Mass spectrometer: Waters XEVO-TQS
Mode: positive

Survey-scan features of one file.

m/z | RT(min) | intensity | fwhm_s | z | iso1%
201.692 | 2.19 | 9.9e6 | 6 | - | -
201.628 | 2.19 | 9.0e6 | 6 | - | -
202.396 | 2.19 | 8.4e6 | 5 | - | -
149.272 | 2.19 | 5.2e6 | 37 | - | -
143.191 | 2.19 | 5.0e6 | 17 | - | -
150.040 | 2.19 | 4.9e6 | 82 | - | -
149.528 | 2.19 | 4.6e6 | 14 | - | -
115.669 | 2.19 | 4.0e6 | 9 | - | -
143.127 | 2.19 | 4.0e6 | 53 | - | -
127.702 | 2.19 | 3.7e6 | 56 | - | -
278.626 | 2.19 | 3.6e6 | 20 | - | -
99.988 | 2.19 | 2.8e6 | 10 | - | -
201.564 | 2.21 | 1.1e7 | 5 | - | -
201.500 | 2.21 | 4.3e6 | 4 | - | -
278.946 | 2.21 | 4.1e6 | 53 | - | -
99.860 | 2.21 | 4.1e6 | 14 | - | -
149.784 | 2.21 | 3.7e6 | 23 | - | -
300.708 | 2.21 | 3.6e6 | 9 | - | -
282.979 | 2.21 | 3.5e6 | 18 | - | -
96.340 | 2.21 | 3.3e6 | 22 | - | -
300.900 | 2.21 | 3.0e6 | 15 | - | -
73.490 | 2.22 | 5.5e6 | 107 | - | -
149.720 | 2.22 | 4.0e6 | 6 | - | -
198.940 | 2.22 | 3.0e6 | 10 | - | -
301.924 | 2.24 | 1.0e7 | 5 | - | -
302.180 | 2.24 | 9.6e6 | 6 | - | -
302.116 | 2.24 | 9.5e6 | 4 | - | -
301.604 | 2.24 | 8.8e6 | 6 | - | -
301.796 | 2.24 | 8.7e6 | 5 | - | -
301.988 | 2.24 | 8.3e6 | 5 | - | -
302.244 | 2.24 | 6.9e6 | 4 | - | -
302.052 | 2.24 | 6.4e6 | 5 | - | -
302.308 | 2.24 | 5.9e6 | 4 | - | -
301.540 | 2.24 | 5.9e6 | 4 | - | -
302.372 | 2.24 | 5.1e6 | 4 | - | -
60.881 | 2.24 | 3.8e6 | 16 | - | -
199.452 | 2.24 | 3.5e6 | 22 | - | -
115.733 | 2.24 | 3.4e6 | 9 | - | -
61.009 | 2.24 | 3.4e6 | 16 | - | -
301.732 | 2.26 | 8.6e6 | 5 | - | -
